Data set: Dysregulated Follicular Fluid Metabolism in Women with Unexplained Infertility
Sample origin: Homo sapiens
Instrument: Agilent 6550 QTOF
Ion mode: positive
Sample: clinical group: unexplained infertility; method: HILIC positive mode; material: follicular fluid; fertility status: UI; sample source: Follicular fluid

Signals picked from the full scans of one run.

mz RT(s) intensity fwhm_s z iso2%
260.1054 879 2.9e3 23 - -
354.1376 883 1.2e4 17 - -
469.1091 883 5.5e3 40 - -
246.0931 883 4.4e3 40 - -
288.1166 883 3.4e3 36 - -
152.0690 883 3.3e3 84 - -
485.0868 883 2.6e3 23 - -
529.0432 883 2.3e3 23 - -
544.2919 883 2.0e3 47 - -
379.0816 885 1.0e4 133 - -
431.0659 885 5.5e3 53 - -
368.0961 885 4.0e3 23 - -
362.1064 885 4.0e3 44 - -
346.1730 885 3.8e3 44 - -
396.1783 885 2.1e3 43 - -
355.1672 889 1.3e4 610 - -
395.0568 889 6.6e3 64 - -
428.1386 889 3.1e3 33 - -
241.0273 889 2.8e3 40 - -
253.1610 889 2.7e3 47 - -
320.0937 889 2.4e3 50 - -
436.2241 889 2.4e3 70 - -
112.0487 892 8.4e3 452 - -
399.0697 892 6.6e3 104 - -
144.9807 892 4.3e3 83 - -
152.0548 892 4.2e3 193 - -
359.1186 892 2.9e3 26 - -
157.0958 892 2.7e3 94 - -
144.0637 892 2.7e3 33 - -
419.0542 892 2.5e3 13 - -
271.1009 892 2.3e3 93 - -
254.0769 892 2.3e3 43 - -
238.0677 892 2.3e3 23 - -
103.9545 892 2.2e3 62 - -
324.1262 895 8.6e3 40 - -
578.2181 895 5.3e3 34 - -
466.2309 895 2.7e3 100 - -
268.1668 895 2.3e3 72 - -
447.0819 895 2.3e3 29 - -
155.0802 899 5.7e3 583 - -
439.1000 899 5.1e3 40 - -
495.2623 899 4.4e3 170 - -
341.1353 899 3.1e3 101 - -
156.0756 899 2.3e3 83 - -
243.1434 899 2.1e3 36 - -
174.0842 902 9.7e3 115 - -
194.0824 902 3.3e3 249 - -
416.1384 902 2.6e3 49 - -
304.0841 902 2.5e3 16 - -
145.1001 902 2.3e3 171 - -
493.2468 902 2.2e3 37 - -
338.1055 905 1.6e4 46 1 -
363.1485 905 1.1e4 24 1 -
367.0792 905 4.9e3 44 - -
251.0852 905 4.4e3 20 - -
189.1220 905 4.0e3 388 - -
247.0246 905 2.7e3 17 - -
286.1285 909 8.5e3 243 - -
154.1323 909 2.9e3 311 - -
239.1109 909 2.6e3 26 - -
312.1972 909 2.3e3 95 - -
549.2910 912 4.9e3 140 - -
267.1036 912 3.9e3 23 - -
146.0860 912 3.2e3 14 - -
345.1356 912 2.7e3 17 - -
363.0893 915 6.1e3 40 - -
260.1086 915 3.2e3 85 - -
301.1191 915 2.8e3 60 - -
406.2430 915 2.4e3 92 - -
322.1101 915 2.2e3 17 - -
383.0926 919 1.0e4 24 - -
214.0695 919 3.8e3 28 - -
359.1563 919 3.3e3 31 - -
229.0966 919 2.7e3 125 - -
181.0486 922 6.5e3 28 - -
229.0802 922 4.7e3 28 - -
508.2773 922 4.4e3 511 - -
115.0195 922 4.3e3 125 - -
378.1375 922 3.8e3 31 - -
184.1062 922 2.6e3 92 - -
481.2740 922 2.6e3 85 - -
495.1289 925 2.9e3 14 - -
337.2114 925 2.2e3 36 - -
592.3132 929 5.2e3 559 1 -
219.1018 929 2.9e3 75 - -
388.2475 929 2.5e3 93 - -
366.2016 933 7.3e3 76 - -
551.3157 933 2.5e3 42 - -
261.1250 933 2.4e3 42 - -
502.2253 933 2.4e3 68 - -
308.1609 936 1.8e4 160 - -
450.2353 936 6.6e3 610 - -
259.0906 936 5.9e3 29 - -
566.3230 936 4.9e3 163 - -
351.2015 936 4.8e3 142 - -
253.0311 936 4.5e3 180 - -
175.1164 936 4.1e3 104 - -
103.0200 936 3.9e3 111 - -
467.2660 936 3.8e3 140 - -
236.1465 936 3.3e3 419 - -
509.2739 936 3.1e3 19 - -
377.0664 936 3.1e3 45 - -
413.2463 936 3.0e3 92 - -
484.2849 936 2.7e3 85 - -
130.0857 936 2.7e3 68 - -
536.3165 936 2.3e3 28 - -
447.2249 936 2.2e3 108 - -
380.2519 936 2.0e3 25 - -
485.2839 936 1.9e3 35 - -
412.2538 940 9.0e3 123 - -
341.2184 940 8.2e3 112 - -
483.2893 940 7.6e3 141 - -
245.1103 940 6.0e3 29 - -
192.0755 940 4.7e3 130 - -
377.2199 940 4.3e3 631 - -
497.3059 940 4.2e3 115 - -
141.0353 940 4.1e3 105 - -
111.0097 940 3.5e3 108 - -
113.0040 940 3.4e3 115 - -
462.2689 940 3.3e3 442 - -
465.2797 940 3.1e3 125 - -
444.2452 940 2.4e3 179 - -
333.1800 940 2.3e3 81 - -
239.1470 940 2.1e3 66 - -
322.1763 944 1.5e4 608 - -
370.2133 944 6.2e3 160 - -
346.1705 944 5.3e3 26 - -
396.2276 944 4.6e3 283 - -
253.0801 944 4.6e3 77 - -
394.2415 944 3.2e3 145 - -
129.0354 944 3.0e3 111 - -
113.0697 944 2.6e3 108 - -
606.3239 944 2.5e3 164 - -
590.3268 944 2.4e3 75 - -
526.3309 944 2.3e3 57 - -
162.0540 947 1.0e4 313 - -
225.0849 947 6.5e3 29 - -
243.0456 947 5.8e3 29 - -
217.0485 947 5.4e3 127 - -
238.0901 947 5.0e3 41 - -
253.1471 947 4.2e3 199 - -
578.3275 947 3.0e3 170 - -
433.2381 947 2.6e3 50 - -
140.0333 947 2.3e3 58 - -
622.3530 947 1.9e3 32 - -
437.2391 951 7.6e3 631 - -
167.0331 951 7.2e3 33 - -
436.2528 951 4.7e3 231 - -
155.0333 951 2.8e3 18 - -
526.3028 951 2.8e3 118 - -
225.0352 951 2.7e3 14 - -
358.1403 951 2.7e3 101 - -
477.2514 951 2.6e3 121 - -
239.1110 951 2.5e3 47 - -
200.0723 951 2.5e3 82 - -
449.2482 951 2.4e3 111 - -
538.3300 951 2.2e3 54 - -
244.1174 951 2.1e3 36 - -
284.1679 951 2.0e3 30 - -
220.0799 955 1.3e4 54 - -
247.1084 955 9.4e3 586 - -
202.0696 955 5.7e3 54 - -
518.1675 955 4.9e3 19 - -
168.0645 955 4.7e3 58 - -
323.1712 955 4.7e3 198 - -
238.1086 955 4.1e3 98 - -
403.1968 955 3.9e3 637 - -
624.3340 955 3.4e3 242 - -
367.2020 955 3.1e3 91 - -
622.3181 955 3.0e3 227 - -
252.1025 955 2.6e3 40 - -
434.2092 955 2.5e3 98 - -
331.0918 955 2.5e3 67 - -
341.1892 955 2.3e3 61 - -
437.2028 958 1.7e4 303 - -
468.2456 958 1.7e4 563 - -
230.0642 958 1.7e4 54 1 -
494.2609 958 1.6e4 607 - -
523.1229 958 1.3e4 22 - -
539.2827 958 1.0e4 380 1 -
419.1920 958 8.1e3 618 1 -
551.2821 958 6.7e3 361 - -
268.1031 958 6.3e3 262 - -
367.1339 958 6.0e3 72 - -
539.0966 958 5.9e3 19 - -
344.1635 958 5.1e3 570 - -
267.1341 958 5.0e3 122 - -
508.2398 958 4.3e3 366 - -
293.1128 958 3.7e3 110 - -
504.2487 958 3.2e3 146 - -
122.0596 958 3.1e3 40 - -
568.3395 958 3.1e3 115 - -
305.1447 958 2.9e3 18 - -
139.0239 958 2.8e3 95 - -
681.3583 958 2.7e3 193 - -
225.1324 958 2.5e3 67 - -
374.1285 958 2.5e3 70 - -
361.1559 958 2.1e3 33 - -
361.0731 962 1.3e4 18 - -
278.0859 962 7.7e3 43 - -
565.2978 962 7.5e3 563 - -
377.0463 962 7.1e3 18 - -
356.1162 962 5.6e3 29 - -
394.2021 962 4.7e3 605 - -
339.1831 962 4.4e3 107 - -
567.2785 962 4.2e3 310 - -
273.0884 962 4.1e3 182 - -
378.0974 962 3.7e3 18 - -
395.1958 962 3.7e3 103 - -
665.3614 962 3.2e3 118 - -
490.2682 962 3.2e3 481 - -
303.1340 962 3.0e3 164 - -
290.0717 962 2.9e3 154 - -
308.0898 962 2.7e3 25 - -
363.1720 962 2.7e3 144 - -
206.0656 962 2.7e3 89 - -
389.1828 962 2.2e3 77 - -
480.2450 966 1.3e4 568 1 -
348.1553 966 1.2e4 598 1 -
429.1184 966 1.1e4 125 1 -
330.1455 966 9.9e3 369 - -
433.2079 966 8.2e3 619 - -
369.1840 966 6.1e3 559 - -
478.2290 966 5.3e3 625 - -
363.1475 966 4.5e3 17 - -
198.1219 966 4.3e3 504 - -
465.2391 966 3.6e3 614 - -
653.3612 966 3.3e3 238 - -
340.1514 966 3.0e3 118 - -
157.0961 966 2.6e3 40 - -
520.3262 966 2.5e3 110 - -
579.3150 966 2.5e3 213 - -
291.0972 966 2.4e3 36 - -
583.3250 966 2.3e3 92 - -
144.9806 966 2.3e3 21 - -
407.1924 969 1.4e4 629 - -
439.2183 969 1.4e4 589 - -
313.0363 969 6.1e3 125 - -
548.2886 969 4.7e3 329 - -
296.0953 969 4.5e3 50 - -
578.2182 969 4.4e3 32 - -
356.1676 969 4.1e3 443 - -
438.2047 969 4.1e3 500 - -
318.1436 969 4.0e3 275 - -
349.1090 969 3.4e3 144 - -
563.2811 969 3.4e3 382 - -
477.1894 969 3.3e3 255 - -
146.0796 969 3.2e3 50 - -
497.2432 969 3.1e3 231 - -
538.3034 969 3.0e3 183 - -
564.3115 969 2.9e3 129 - -
445.0914 969 2.7e3 108 - -
477.2820 969 2.5e3 121 - -
378.1646 969 2.5e3 78 - -
172.1059 969 2.4e3 43 - -
510.3071 969 2.2e3 85 - -
611.3183 969 2.1e3 32 - -
421.2081 973 1.7e4 637 - -
451.2201 973 1.4e4 558 - -
348.1268 973 1.1e4 29 - -
353.1894 973 8.3e3 614 - -
285.1293 973 7.3e3 210 - -
123.0436 973 7.1e3 25 - -
283.0914 973 6.6e3 32 - -
381.2130 973 6.3e3 133 - -
382.1983 973 4.7e3 313 - -
319.1302 973 4.4e3 205 - -
123.0538 973 4.2e3 496 - -
260.0904 973 4.2e3 36 - -
344.1261 973 4.1e3 92 - -
401.1822 973 3.9e3 591 - -
325.1896 973 3.8e3 152 - -
311.1944 973 3.6e3 193 - -
336.0996 973 3.3e3 115 - -
490.2276 973 3.3e3 540 - -
506.2632 973 3.3e3 458 - -
219.0847 973 3.2e3 132 - -
581.2933 973 3.1e3 185 - -
357.1406 973 3.1e3 50 - -
509.2736 973 2.8e3 32 - -
348.1916 973 2.7e3 199 - -
432.2748 973 2.5e3 259 - -
132.0162 973 2.5e3 54 - -
282.1519 973 2.5e3 50 - -
406.1525 976 1.2e4 365 1 -
274.0999 976 9.7e3 28 - -
482.2601 976 8.0e3 621 - -
323.1070 976 8.0e3 35 - -
510.2557 976 6.1e3 564 - -
309.1791 976 5.8e3 209 - -
438.2370 976 3.6e3 628 - -
459.1809 976 3.6e3 459 - -
104.9989 976 3.4e3 118 - -
449.2009 976 2.9e3 220 - -
357.1649 976 2.9e3 288 - -
158.0612 976 2.8e3 111 - -
287.1036 976 2.6e3 91 - -
265.0795 976 2.5e3 18 - -
679.3744 976 2.5e3 101 - -
245.0942 976 2.4e3 39 - -
178.0597 979 9.8e3 122 - -
496.2421 979 9.8e3 351 - -
362.1708 979 9.2e3 630 - -
265.0480 979 6.6e3 162 - -
318.1370 979 3.9e3 32 - -
524.2871 979 3.7e3 606 - -
447.2238 979 2.7e3 17 - -
522.2589 983 4.5e3 423 - -
347.1375 983 4.4e3 245 - -
299.1474 983 4.3e3 332 - -
410.2389 983 3.3e3 117 - -
304.0803 983 2.8e3 128 - -
179.0699 983 2.6e3 75 - -
399.2091 983 2.5e3 131 - -
442.2506 983 2.4e3 92 - -
118.0005 983 2.4e3 85 - -
463.2351 983 2.3e3 107 - -
667.3748 983 2.3e3 83 - -
218.0826 987 1.5e4 240 - -
432.1490 987 4.5e3 121 - -
237.0224 987 3.6e3 115 - -
349.2109 987 3.2e3 412 - -
145.0304 987 3.1e3 101 - -
244.2248 987 2.6e3 21 - -
446.2498 987 2.3e3 122 - -
310.1605 990 1.6e4 111 - -
516.3847 990 8.2e3 17 - -
251.0862 990 8.0e3 42 - -
202.2152 990 3.5e3 25 - -
301.1205 990 3.1e3 228 - -
250.0793 994 1.6e4 100 - -
344.3128 994 1.3e4 32 - -
232.0739 994 8.7e3 17 - -
379.2337 994 6.4e3 25 - -
254.2453 994 4.7e3 40 - -
328.3181 994 4.7e3 14 - -
300.2872 994 4.6e3 25 - -
486.2882 994 4.2e3 49 - -
318.2969 994 3.2e3 29 - -
288.2505 994 2.3e3 37 - -
358.3646 998 1.3e4 25 - -
326.3751 998 1.3e4 25 1 -
286.3077 998 1.2e4 29 - -
372.3439 998 9.8e3 29 - -
272.2560 998 9.0e3 41 - -
312.3595 998 5.5e3 30 - -
314.3387 998 4.9e3 30 - -
310.3079 998 3.9e3 46 - -
637.3585 998 3.0e3 135 - -
261.1423 998 3.0e3 28 - -
332.3284 1001 1.3e4 30 1 -
167.0329 1001 6.9e3 18 - -
533.2720 1001 5.7e3 49 - -
239.0120 1001 3.9e3 81 - -
263.0741 1001 3.7e3 148 - -
455.2676 1001 3.5e3 416 - -
263.8814 1001 3.2e3 22 - -
299.3029 1001 2.7e3 22 - -
474.2396 1001 2.7e3 192 - -
545.2797 1001 2.3e3 68 - -
425.2631 1004 1.3e4 18 1 -
488.3900 1004 1.1e4 18 - -
511.3354 1004 9.6e3 18 - -
478.2638 1004 4.1e3 622 - -
317.1123 1004 3.5e3 160 - -
293.1736 1004 3.4e3 25 - -
433.2380 1004 3.1e3 71 - -
456.2428 1004 3.0e3 210 - -
651.3772 1004 2.7e3 93 - -
451.0818 1004 2.5e3 44 - -
268.1661 1004 2.3e3 42 - -
447.3427 1008 1.6e4 15 - -
327.2498 1008 9.2e3 15 - -
703.5674 1008 7.7e3 16 - -
509.3058 1008 5.8e3 153 - -
483.3654 1008 4.9e3 18 - -
500.2656 1008 4.2e3 266 - -
481.3071 1008 3.2e3 15 - -
436.2236 1008 2.3e3 28 - -
516.4181 1012 1.8e4 23 1 -
544.4521 1012 1.2e4 15 - -
782.5623 1012 1.1e4 16 - -
784.5770 1012 8.3e3 15 - -
749.5097 1012 7.0e3 38 1 -
266.1193 1012 6.9e3 58 - -
502.6716 1012 6.7e3 35 3 -
591.4162 1012 5.5e3 42 - -
625.3623 1012 3.6e3 135 - -
134.0696 1012 3.2e3 56 - -
449.2469 1012 2.4e3 49 - -
532.4330 1016 1.7e4 16 - -
786.5937 1016 1.5e4 19 1 -
760.5762 1016 1.2e4 15 1 -
810.5931 1016 8.5e3 15 - -
296.2119 1016 8.0e3 49 2 -
254.9854 1016 4.9e3 85 - -
281.2926 1016 2.9e3 35 - -
599.3835 1016 2.2e3 20 - -
607.3844 1020 9.7e3 16 - -
241.2015 1020 8.9e3 42 2 -
